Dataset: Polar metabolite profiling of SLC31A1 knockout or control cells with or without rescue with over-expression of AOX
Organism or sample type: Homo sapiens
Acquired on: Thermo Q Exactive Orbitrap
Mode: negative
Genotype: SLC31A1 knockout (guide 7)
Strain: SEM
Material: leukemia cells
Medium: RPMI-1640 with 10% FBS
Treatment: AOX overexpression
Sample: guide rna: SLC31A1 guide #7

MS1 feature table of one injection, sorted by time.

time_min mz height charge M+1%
12.12 84.009 7.9e4 - -
12.15 173.010 1.4e6 1 7
12.15 111.009 1.3e6 1 7
12.15 380.054 9.5e5 - -
12.15 87.009 6.0e5 - -
12.15 142.015 1.1e5 - -
12.15 219.052 1.1e5 - -
12.15 439.075 1.0e5 - -
12.15 274.058 8.4e4 - -
12.15 289.057 8.2e4 - -
12.15 152.036 7.4e4 - -
12.17 363.039 1.2e6 1 11
12.17 461.059 9.9e5 1 19
12.17 362.042 2.8e5 - -
12.17 435.080 2.6e5 - -
12.17 481.979 8.4e4 - -
12.18 304.079 5.8e5 1 11
12.18 385.063 1.0e5 - -
12.18 165.067 7.7e4 - -
12.18 497.080 7.4e4 - -
12.20 286.069 1.5e5 1 10
12.20 249.062 8.4e4 - -
12.20 116.983 4.1e5 - -
12.20 257.031 3.5e5 - -
12.20 291.037 3.1e5 - -
12.20 237.026 2.4e5 - -
12.20 247.047 1.4e5 - -
12.20 487.073 1.0e5 - -
12.20 193.036 8.9e4 - -
12.20 559.099 8.2e4 - -
12.22 339.058 8.1e5 - -
12.23 267.073 2.7e5 1 11
12.23 130.023 1.4e5 - -
12.23 145.051 1.3e5 - -
12.23 129.056 1.0e5 - -
12.23 169.008 8.2e4 - -
12.25 259.046 6.4e5 - -
12.25 87.009 5.2e5 - -
12.25 421.044 2.8e5 1 21
12.25 449.058 2.3e5 - -
12.25 340.061 1.3e5 - -
12.25 420.048 9.4e4 - -
12.25 345.047 9.1e4 - -
12.25 288.037 9.0e4 - -
12.25 157.087 8.8e4 - -
12.27 307.031 5.1e5 1 10
12.28 154.004 1.7e5 - -
12.28 155.018 7.6e4 - -
12.30 395.969 8.8e5 - -
12.30 396.961 4.8e5 1 17
12.30 257.982 4.7e5 - -
12.30 379.033 8.5e4 - -
12.30 198.004 1.5e6 1 9
12.30 273.062 8.8e4 - -
12.30 377.053 8.6e4 - -
12.30 251.041 7.7e4 - -
12.33 378.049 2.7e5 1 41
12.33 535.095 9.0e4 - -
12.36 431.048 1.8e5 1 19
12.36 317.052 1.1e5 - -
12.36 356.027 7.9e4 - -
12.38 533.079 1.6e5 1 22
12.38 153.990 1.3e5 - -
12.38 197.979 1.0e5 - -
12.38 241.036 8.4e4 - -
12.41 383.047 3.3e5 1 16
12.41 141.019 2.2e5 - -
12.41 249.025 1.8e5 - -
12.41 405.068 1.7e5 1 21
12.41 403.053 1.7e5 1 16
12.41 422.089 8.4e4 - -
12.41 463.074 7.9e4 - -
12.43 312.037 4.4e5 1 14
12.43 112.988 3.0e5 - -
12.43 371.026 2.3e5 1 15
12.43 391.053 1.5e5 - -
12.43 565.106 1.3e5 - -
12.43 509.079 7.5e4 - -
12.46 339.046 1.3e5 - -
12.46 317.016 7.7e4 - -
12.51 216.015 1.1e6 1 7
12.51 261.025 4.6e5 - -
12.53 427.054 1.4e5 - -
12.53 128.035 8.8e5 - -
12.53 361.042 5.9e5 - -
12.53 172.025 4.0e5 - -
12.53 451.074 3.0e5 - -
12.56 87.009 5.2e5 - -
12.56 387.058 2.5e5 1 19
12.56 229.977 2.3e5 - -
12.56 153.990 1.1e5 - -
12.61 309.047 1.6e5 1 8
12.63 353.037 3.1e5 1 13
12.64 381.032 1.8e5 1 17
12.66 515.090 3.1e5 1 20
12.66 171.103 1.2e5 - -
12.68 231.051 1.5e5 - -
12.68 579.029 9.5e4 1 13
12.69 123.999 6.2e5 - -
12.69 143.976 1.7e5 - -
12.69 285.026 1.6e5 - -
12.69 257.982 1.1e5 - -
12.69 154.004 9.1e4 - -
12.69 477.069 7.8e4 - -
12.71 187.966 3.2e5 - -
12.71 369.009 1.4e5 1 21
12.71 166.999 8.8e4 - -
12.73 345.059 8.8e4 - -
12.77 245.030 3.1e5 - -
12.77 162.894 9.2e4 - -
12.79 231.015 7.8e5 1 8
12.79 159.030 7.2e5 - -
12.79 189.041 1.0e5 - -
12.79 493.063 9.9e4 - -
12.81 240.871 8.1e4 - -
12.84 169.014 6.4e5 - -
12.84 187.025 2.8e5 - -
12.84 349.042 2.6e5 - -
12.84 477.090 8.7e4 1 19
12.87 303.036 3.1e5 1 16
12.87 219.015 2.7e5 - -
12.87 157.014 2.5e5 - -
12.87 537.104 1.8e5 1 20
12.87 139.004 1.1e5 - -
12.89 297.047 1.1e5 - -
12.89 379.033 1.0e5 - -
12.89 215.998 8.5e4 - -
12.89 581.101 7.7e4 1 34
12.92 101.024 7.8e5 - -
12.92 73.029 1.6e5 - -
12.94 379.016 1.1e5 - -
12.95 210.986 1.5e5 - -
12.97 124.988 9.6e4 - -
13.02 235.010 7.5e4 - -
13.07 307.031 4.9e5 1 11
13.07 365.037 1.5e5 - -
13.07 659.094 1.2e5 1 31
13.10 140.983 1.5e5 - -
13.10 292.978 1.5e5 1 6
13.10 293.052 1.3e5 - -
13.12 370.956 1.1e5 1 12
13.18 319.031 5.3e5 - -
13.18 367.053 2.5e5 - -
13.18 343.031 1.2e5 - -
13.20 257.982 2.3e5 - -
13.20 143.072 8.6e4 - -
13.20 101.061 8.5e4 - -
13.26 387.058 2.2e5 - -
13.28 419.048 4.5e5 1 18
13.28 373.042 2.6e5 - -
13.28 265.020 7.7e4 - -
13.31 345.059 1.1e5 1 22
13.31 153.020 7.7e4 - -
13.33 342.045 4.5e5 1 11
13.33 487.073 1.1e5 - -
13.33 146.046 9.9e4 - -
13.33 364.027 9.6e4 - -
13.33 635.094 7.6e4 1 27
13.33 663.117 7.5e4 1 28
13.35 533.079 1.2e5 - -
13.36 128.035 1.0e6 - -
13.36 89.024 9.7e5 - -
13.36 240.052 5.2e5 1 9
13.36 91.022 4.9e5 - -
13.36 289.020 4.1e5 1 12
13.36 110.025 3.7e5 - -
13.36 197.010 2.5e5 - -
13.36 216.052 2.1e5 - -
13.36 437.058 2.1e5 - -
13.36 159.528 1.9e5 - -
13.36 172.062 8.9e4 - -
13.36 467.069 8.7e4 - -
13.38 355.053 1.0e5 - -
13.41 275.041 1.5e6 1 11
13.41 433.063 2.1e5 - -
13.41 335.063 1.3e5 - -
13.41 286.021 8.4e4 - -
13.46 479.068 1.9e5 - -
13.46 227.020 1.8e5 - -
13.54 273.026 2.1e5 1 10
13.56 331.031 3.7e5 1 14
13.59 257.982 1.0e5 - -
13.59 153.113 7.6e4 - -
13.62 349.031 9.0e4 - -
13.64 259.010 2.0e5 1 11
13.64 445.063 9.9e4 - -
13.66 257.982 1.9e5 - -
13.69 285.026 1.9e5 - -
13.69 393.032 1.2e5 1 17
13.69 370.042 8.3e4 - -
13.74 271.010 1.8e5 - -
13.80 359.063 1.1e5 - -
13.85 257.982 1.1e5 - -
13.87 377.037 7.5e4 - -
13.90 275.041 7.5e5 - -
13.90 541.068 1.4e5 1 26
13.95 276.045 8.4e4 - -
14.05 116.929 3.0e5 - -
14.08 170.010 1.4e5 - -
14.11 131.083 6.8e5 1 5
